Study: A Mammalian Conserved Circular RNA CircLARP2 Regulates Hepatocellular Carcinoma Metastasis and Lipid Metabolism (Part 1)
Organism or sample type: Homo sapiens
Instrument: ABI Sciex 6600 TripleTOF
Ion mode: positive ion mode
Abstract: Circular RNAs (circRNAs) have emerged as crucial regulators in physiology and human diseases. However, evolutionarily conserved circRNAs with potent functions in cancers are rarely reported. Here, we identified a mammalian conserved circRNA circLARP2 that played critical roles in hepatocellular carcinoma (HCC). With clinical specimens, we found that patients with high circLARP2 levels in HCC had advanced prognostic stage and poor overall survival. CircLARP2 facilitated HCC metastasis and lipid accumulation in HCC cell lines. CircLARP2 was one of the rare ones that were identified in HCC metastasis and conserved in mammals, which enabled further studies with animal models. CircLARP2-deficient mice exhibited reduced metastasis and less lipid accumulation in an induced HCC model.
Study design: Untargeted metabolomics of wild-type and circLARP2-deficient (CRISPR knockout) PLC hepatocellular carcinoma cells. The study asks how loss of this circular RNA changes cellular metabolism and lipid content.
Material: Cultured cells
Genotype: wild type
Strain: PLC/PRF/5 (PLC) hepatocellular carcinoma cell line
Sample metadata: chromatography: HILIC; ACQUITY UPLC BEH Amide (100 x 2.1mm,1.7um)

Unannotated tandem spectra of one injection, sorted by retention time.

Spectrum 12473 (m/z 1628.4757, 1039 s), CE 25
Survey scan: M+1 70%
  578.5212 270
  577.5175 503
  576.5104 91
  575.5029 197
  552.5067 189
  551.5021 397
  550.4901 533
  549.4865 999
  524.4743 262
  523.4711 571
  301.8091 49
  239.2357 88
  237.2209 41
  109.1014 63
  97.1016 44
  95.0857 85
  83.0859 64
  81.0703 72

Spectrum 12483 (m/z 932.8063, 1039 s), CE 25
  675.5303 45
  649.5170 61
  587.5394 36
  102.1279 999
  95.0857 22
  85.1015 41

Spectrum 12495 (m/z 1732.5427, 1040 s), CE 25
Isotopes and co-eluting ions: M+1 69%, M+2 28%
  604.5364 282
  603.5331 527
  602.5206 346
  601.5176 682
  578.5200 195
  577.5177 399
  576.5048 506
  575.5020 999
  550.4891 79
  549.4865 178
  339.2887 75
  265.2516 100
  135.1164 71
  121.1009 69
  109.1012 81
  95.0857 112
  83.0859 64
  81.0702 99

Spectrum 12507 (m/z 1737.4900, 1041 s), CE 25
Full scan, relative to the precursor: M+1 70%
  906.7584 528
  905.7545 484
  880.7424 998
  879.7388 999
  854.7265 208
  853.7237 228
  626.5146 27
  625.5138 45
  624.5014 45
  623.4990 77
  603.5334 24
  601.5193 39
  599.5006 40
  598.4886 38
  597.4850 89
  577.5181 29
  576.5042 22
  575.5020 49

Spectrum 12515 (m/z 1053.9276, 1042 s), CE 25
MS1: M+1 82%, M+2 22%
  184.0728 999
  124.9997 21
  86.0968 39

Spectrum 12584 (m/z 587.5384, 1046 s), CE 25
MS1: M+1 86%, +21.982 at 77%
  587.5310 999
  305.2835 100
  149.1322 105
  137.1323 92
  135.1165 171
  125.1324 102
  123.1167 194
  121.1011 235
  111.1169 370
  109.1013 368
  107.0856 130
  97.1014 718
  95.0858 587
  93.0702 144
  85.1015 313
  83.0859 708
  81.0703 483
  79.0546 84

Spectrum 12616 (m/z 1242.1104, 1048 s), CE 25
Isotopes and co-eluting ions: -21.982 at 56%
  645.5563 999
  619.5406 88
  369.3508 34
  277.2132 230
  251.1975 24

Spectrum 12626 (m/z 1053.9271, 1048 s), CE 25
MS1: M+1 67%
  184.0728 999
  124.9997 23
  86.0967 41

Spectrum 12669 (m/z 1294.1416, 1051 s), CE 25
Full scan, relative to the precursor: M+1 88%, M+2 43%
  697.5880 33
  671.5721 999
  645.5560 123
  303.2286 191
  277.2127 28

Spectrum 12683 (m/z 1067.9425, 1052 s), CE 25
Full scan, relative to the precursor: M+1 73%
  184.0728 999
  124.9997 22
  86.0967 43

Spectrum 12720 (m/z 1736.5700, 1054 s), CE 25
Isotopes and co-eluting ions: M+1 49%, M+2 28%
  605.5499 26
  604.5367 401
  603.5331 735
  578.5211 496
  577.5172 999
  552.5059 30
  551.5020 65
  549.4872 26
  265.2520 85
  247.2414 26
  239.2365 32
  135.1166 27
  121.1011 27
  109.1012 42
  97.1014 34
  95.0858 63
  83.0859 40
  81.0703 41

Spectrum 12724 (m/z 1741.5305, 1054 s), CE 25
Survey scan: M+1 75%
  908.7733 275
  907.7698 264
  882.7572 999
  881.7544 992
  856.7432 126
  855.7386 133
  626.5181 47
  625.5146 93
  604.5361 31
  603.5326 53
  600.5027 52
  599.4992 106
  578.5217 36
  577.5173 82

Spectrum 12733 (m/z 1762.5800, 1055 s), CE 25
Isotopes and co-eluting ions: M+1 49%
  631.5639 21
  604.5364 541
  603.5328 999
  578.5211 217
  577.5174 447
  575.5018 31
  339.2887 27
  265.2520 92
  247.2412 26
  135.1166 33
  121.1011 27
  111.1168 21
  109.1013 34
  97.1014 35
  95.0857 54
  83.0859 35
  81.0702 40

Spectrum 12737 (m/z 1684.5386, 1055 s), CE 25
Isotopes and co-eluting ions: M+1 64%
  605.5493 29
  604.5367 81
  603.5331 143
  579.5328 30
  578.5210 534
  577.5173 999
  552.5054 275
  551.5020 572
  549.4868 44
  265.2520 48
  239.2364 61
  123.1168 26
  109.1013 46
  97.1014 33
  95.0858 64
  85.1016 27
  83.0858 42
  81.0702 44

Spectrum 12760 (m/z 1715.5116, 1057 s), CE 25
  908.7745 94
  907.7697 85
  882.7572 999
  881.7545 991
  856.7422 608
  855.7389 639
  829.7238 21
  626.5182 36
  625.5151 60
  603.5324 33
  600.5030 73
  599.4990 156
  578.5214 47
  577.5169 91
  573.4834 35
  551.5020 22

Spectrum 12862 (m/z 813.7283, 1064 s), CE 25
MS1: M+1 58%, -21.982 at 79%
  813.7275 999
  537.5245 7
  535.5084 7
  184.0729 20
  85.1015 10

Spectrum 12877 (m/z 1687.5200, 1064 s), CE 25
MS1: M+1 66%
  922.7866 118
  921.7848 113
  896.7734 999
  895.7704 941
  870.7579 473
  869.7543 467
  866.7614 44
  865.7621 63
  840.7476 556
  839.7443 619
  814.7313 508
  813.7288 552
  639.5319 28
  614.5164 44
  613.5143 84
  599.4998 43
  591.5336 40
  565.5156 28

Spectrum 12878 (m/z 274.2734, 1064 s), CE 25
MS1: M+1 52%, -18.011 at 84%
  274.2732 999
  256.2633 12
  106.0863 8

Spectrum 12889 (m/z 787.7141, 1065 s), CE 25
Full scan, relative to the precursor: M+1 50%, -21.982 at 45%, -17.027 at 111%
  787.7119 999
  559.5021 6
  537.5232 13
  531.4764 6
  509.4924 12
  185.0764 11
  184.0728 116
  85.1015 12

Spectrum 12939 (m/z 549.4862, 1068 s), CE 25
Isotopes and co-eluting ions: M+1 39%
  549.4844 999
  313.2729 32
  239.2366 53
  237.2208 53
  219.2101 33
  211.2047 37
  149.1324 34
  137.1322 47
  135.1165 80
  123.1166 80
  121.1011 79
  111.1168 83
  109.1012 127
  97.1014 161
  95.0857 192
  85.1015 175
  83.0858 173
  81.0702 147

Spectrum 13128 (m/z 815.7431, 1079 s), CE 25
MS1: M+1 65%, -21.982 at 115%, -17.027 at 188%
  815.7430 999
  559.5053 12
  537.5225 20
  184.0729 29
  85.1015 11

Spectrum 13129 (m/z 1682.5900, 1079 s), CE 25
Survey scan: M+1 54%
  603.5344 52
  591.5667 48
  590.5574 251
  589.5541 439
  578.5215 111
  577.5176 206
  564.5420 534
  563.5385 999
  538.5254 97
  537.5227 231
  111.1168 78
  109.1012 39
  99.1169 40
  97.1014 140
  95.0857 58
  85.1015 175
  83.0859 104
  81.0702 47

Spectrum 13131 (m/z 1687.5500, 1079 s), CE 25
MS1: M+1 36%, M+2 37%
  894.8002 40
  893.7917 32
  868.7781 999
  867.7747 973
  842.7629 659
  841.7595 687
  563.5391 20

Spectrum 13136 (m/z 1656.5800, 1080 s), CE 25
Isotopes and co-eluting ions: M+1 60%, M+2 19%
  590.5570 70
  589.5529 114
  578.5214 106
  577.5182 165
  565.5493 31
  564.5418 528
  563.5385 999
  551.5033 53
  538.5267 257
  537.5229 503
  113.1326 30
  111.1167 41
  109.1014 32
  99.1170 52
  97.1014 77
  95.0855 35
  85.1015 207
  83.0859 64

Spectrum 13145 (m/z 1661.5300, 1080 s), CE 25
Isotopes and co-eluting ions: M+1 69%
  868.7784 264
  867.7747 255
  842.7626 991
  841.7592 999
  816.7471 89
  815.7440 100

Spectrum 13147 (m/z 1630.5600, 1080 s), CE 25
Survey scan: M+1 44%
  578.5218 69
  577.5179 154
  566.5573 28
  565.5548 49
  564.5418 381
  563.5384 691
  552.5059 66
  551.5037 128
  538.5262 547
  537.5227 999
  239.2366 30
  169.1948 24
  113.1321 29
  99.1169 59
  97.1013 39
  95.0856 28
  85.1015 297
  83.0861 34

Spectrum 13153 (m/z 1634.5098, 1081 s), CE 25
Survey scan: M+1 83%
  841.7592 999
  815.7438 566

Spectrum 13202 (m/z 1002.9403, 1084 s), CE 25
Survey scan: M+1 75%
  102.1278 20
  88.1123 999
  88.0760 21

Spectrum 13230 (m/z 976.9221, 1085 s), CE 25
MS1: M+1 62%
  97.1015 22
  95.0859 20
  88.1124 999

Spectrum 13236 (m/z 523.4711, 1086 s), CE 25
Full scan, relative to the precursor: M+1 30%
  523.4677 999
  239.2362 80
  221.2248 12
  211.2053 123
  184.0730 51
  151.1472 15
  137.1324 47
  125.1317 16
  123.1167 88
  113.1319 18
  111.1168 51
  109.1012 141
  99.1169 33
  97.1014 89
  95.0857 233
  85.1015 276
  83.0858 93
  81.0702 123

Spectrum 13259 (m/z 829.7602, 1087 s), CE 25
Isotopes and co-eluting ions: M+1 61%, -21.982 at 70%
  829.7588 999
  573.5222 9
  551.5406 15
  184.0729 13
  85.1015 11

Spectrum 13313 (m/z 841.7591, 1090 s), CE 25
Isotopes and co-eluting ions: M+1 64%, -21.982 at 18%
  841.7588 999
  585.5174 9
  563.5418 6
  307.2998 6
  279.2667 6
  184.0735 6

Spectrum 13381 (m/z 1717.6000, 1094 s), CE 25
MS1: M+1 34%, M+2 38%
  896.8106 192
  895.8065 184
  870.7939 999
  869.7908 985
  844.7802 64
  843.7748 72

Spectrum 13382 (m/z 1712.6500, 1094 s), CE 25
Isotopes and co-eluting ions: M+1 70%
  617.5837 54
  605.5484 56
  592.5735 574
  591.5701 999
  578.5185 87
  577.5177 183
  566.5576 258
  565.5544 537
  564.5435 62
  563.5385 97
  538.5263 57
  537.5220 121
  127.1481 39
  113.1328 35
  99.1172 81
  97.1014 37
  85.1015 252
  83.0859 40

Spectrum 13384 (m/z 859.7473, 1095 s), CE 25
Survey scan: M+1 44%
  859.7523 999
  641.8824 23
  603.5338 48
  583.0983 22
  577.5204 79
  340.9298 22
  256.9582 28
  184.0733 53
  135.1159 22
  123.1162 21
  111.1170 33
  109.1010 22
  97.1010 35
  95.0858 47
  85.1012 23
  83.0857 38
  81.0703 43
  75.0016 20

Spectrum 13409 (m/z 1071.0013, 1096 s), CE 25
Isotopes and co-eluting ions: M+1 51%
  102.1279 999

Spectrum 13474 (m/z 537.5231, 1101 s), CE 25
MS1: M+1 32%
  537.5282 842
  299.0601 31
  297.2778 35
  239.2367 80
  169.1951 34
  155.1793 39
  141.1639 43
  127.1479 48
  123.1165 58
  113.1325 77
  111.1170 44
  109.1013 108
  99.1170 167
  97.1014 78
  95.0858 158
  85.1015 999
  83.0860 100
  81.0704 96

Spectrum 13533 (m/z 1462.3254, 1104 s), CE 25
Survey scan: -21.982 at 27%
  755.6655 999
  729.6504 324
  387.3225 165
  369.3503 24
  361.3069 56

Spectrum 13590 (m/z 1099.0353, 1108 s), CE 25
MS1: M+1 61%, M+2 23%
  102.1278 999

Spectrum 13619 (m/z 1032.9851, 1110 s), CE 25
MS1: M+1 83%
  761.6377 26
  749.6446 27
  747.6289 26
  102.1279 23
  88.1124 999
  88.0761 20

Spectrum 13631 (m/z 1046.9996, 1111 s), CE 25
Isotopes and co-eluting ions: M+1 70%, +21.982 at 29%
  789.6730 33
  764.6584 21
  763.6585 34
  761.6389 23
  102.1279 999
  85.1014 20

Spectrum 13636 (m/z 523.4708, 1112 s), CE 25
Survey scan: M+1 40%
  523.4688 999
  239.2362 68
  213.8270 11
  211.2051 105
  184.0728 22
  183.1739 12
  151.1477 15
  137.1324 50
  125.1320 14
  123.1169 88
  111.1170 46
  109.1012 159
  99.1167 15
  97.1014 91
  95.0858 219
  85.1015 178
  83.0859 89
  81.0703 129

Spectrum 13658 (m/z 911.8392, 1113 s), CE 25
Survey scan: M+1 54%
  911.8364 999
  85.1015 11

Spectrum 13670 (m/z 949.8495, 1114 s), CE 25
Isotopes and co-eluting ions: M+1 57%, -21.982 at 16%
  949.8531 999
  677.6434 7
  676.6409 14
  675.6504 9
  663.6188 7
  650.5980 19
  649.5928 11
  565.5440 6
  279.2674 7
  123.1169 5
  111.1167 5
  109.1011 8
  97.1014 9
  95.0857 11
  85.1015 9
  83.0860 8
  81.0705 8

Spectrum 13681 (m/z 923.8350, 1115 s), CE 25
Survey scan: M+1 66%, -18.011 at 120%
  923.8370 999
  664.6272 6
  650.6293 12
  649.6349 10
  648.6385 5
  279.2685 7
  109.1010 7
  95.0858 8
  85.1015 11
  81.0703 6

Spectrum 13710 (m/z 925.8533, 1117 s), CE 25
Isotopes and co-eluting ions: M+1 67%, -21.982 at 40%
  925.8528 999
  85.1015 9

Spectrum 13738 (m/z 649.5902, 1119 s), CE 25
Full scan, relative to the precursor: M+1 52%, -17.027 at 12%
  649.5865 999
  367.3351 121
  257.2260 80
  215.1789 70
  203.1787 69
  201.1634 80
  189.1631 64
  175.1478 104
  163.1475 69
  161.1321 118
  149.1322 115
  147.1164 90
  135.1166 116
  121.1012 79
  109.1012 117
  95.0858 144
  85.1015 142
  81.0702 100

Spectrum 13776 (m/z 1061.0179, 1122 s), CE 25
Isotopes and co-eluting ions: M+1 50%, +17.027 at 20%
  102.1281 22
  88.1124 999

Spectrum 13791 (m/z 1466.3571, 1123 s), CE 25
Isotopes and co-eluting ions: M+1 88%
  758.6849 25
  757.6815 999
  731.6647 108
  389.3381 167
  369.3517 24
  363.3235 28
  274.9681 20

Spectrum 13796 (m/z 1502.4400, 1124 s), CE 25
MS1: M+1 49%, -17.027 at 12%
  384.3693 82
  383.3660 194
  381.3492 60
  370.3538 351
  369.3506 999
  301.2889 56
  287.2727 42
  243.2094 48
  213.9518 37
  203.1790 37
  189.1633 52
  175.1477 59
  161.1319 95
  149.1322 63
  147.1165 91
  135.1169 81
  121.1012 44
  109.1013 50

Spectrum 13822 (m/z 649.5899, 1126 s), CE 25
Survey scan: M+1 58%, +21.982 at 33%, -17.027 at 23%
  649.5994 999
  367.3344 117
  257.2248 76
  201.1634 79
  189.1637 75
  175.1478 94
  163.1478 73
  161.1321 119
  149.1322 102
  135.1165 120
  123.1168 86
  121.1011 76
  109.1012 138
  99.1170 70
  97.1013 86
  95.0858 184
  85.1015 400
  81.0703 130

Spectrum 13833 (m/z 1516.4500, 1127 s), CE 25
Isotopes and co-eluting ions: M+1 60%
  384.3715 40
  383.3651 89
  381.3517 65
  370.3538 342
  369.3508 999
  301.2899 48
  287.2733 44
  243.2115 54
  233.2263 32
  203.1791 40
  175.1478 57
  161.1319 121
  149.1323 52
  147.1162 84
  135.1168 76
  109.1011 37
  95.0858 36
  81.0703 36

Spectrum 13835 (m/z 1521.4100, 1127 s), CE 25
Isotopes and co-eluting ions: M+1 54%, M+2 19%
  901.4232 21
  798.7104 59
  797.7093 67
  785.7057 26
  772.7007 954
  771.6971 999
  404.3550 65
  403.3535 224

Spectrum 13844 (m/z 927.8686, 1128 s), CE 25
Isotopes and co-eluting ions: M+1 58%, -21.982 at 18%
  927.8685 999
  649.6496 6
  559.5062 8
  537.5236 10
  85.1016 11

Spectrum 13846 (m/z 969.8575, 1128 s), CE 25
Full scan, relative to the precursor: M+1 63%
  713.6402 455
  691.6613 452
  685.6084 276
  634.9336 164
  601.5169 216
  579.5267 182
  573.4847 362
  443.7299 159
  226.7962 151
  184.0727 999
  131.1046 168
  113.0916 153
  95.0860 168
  87.8941 143

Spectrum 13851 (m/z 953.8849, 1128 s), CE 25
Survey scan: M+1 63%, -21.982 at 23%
  953.8836 999
  85.1015 10

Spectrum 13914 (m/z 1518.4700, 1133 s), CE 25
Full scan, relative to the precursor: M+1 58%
  370.3540 360
  369.3506 999
  287.2738 27
  259.2405 24
  257.2253 26
  243.2101 42
  233.2264 33
  203.1782 30
  189.1638 29
  175.1480 40
  161.1320 99
  149.1323 38
  147.1164 75
  135.1164 67
  121.1011 25
  109.1012 34
  97.1011 23
  95.0858 30

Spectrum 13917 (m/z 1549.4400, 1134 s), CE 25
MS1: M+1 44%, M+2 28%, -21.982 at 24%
  786.7157 970
  785.7125 999
  418.3723 66
  417.3690 249
  369.3502 22

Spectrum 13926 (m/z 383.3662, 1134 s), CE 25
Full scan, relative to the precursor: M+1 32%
  383.3708 999
  313.2882 183
  301.2882 282
  287.2727 76
  271.2412 76
  229.1943 74
  203.1789 55
  189.1634 104
  175.1477 99
  163.1478 74
  161.1321 58
  149.1323 73
  135.1165 55
  123.1167 68
  109.1013 95
  97.1014 60
  95.0858 121
  81.0702 79

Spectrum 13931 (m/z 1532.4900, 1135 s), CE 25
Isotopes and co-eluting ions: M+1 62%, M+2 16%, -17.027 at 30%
  384.3696 412
  383.3661 999
  370.3538 293
  369.3508 828
  313.2883 80
  302.2922 71
  301.2879 330
  287.2721 105
  243.2100 58
  189.1632 69
  175.1481 86
  163.1474 58
  161.1323 110
  149.1320 60
  147.1165 80
  135.1163 81
  109.1011 51
  95.0859 94
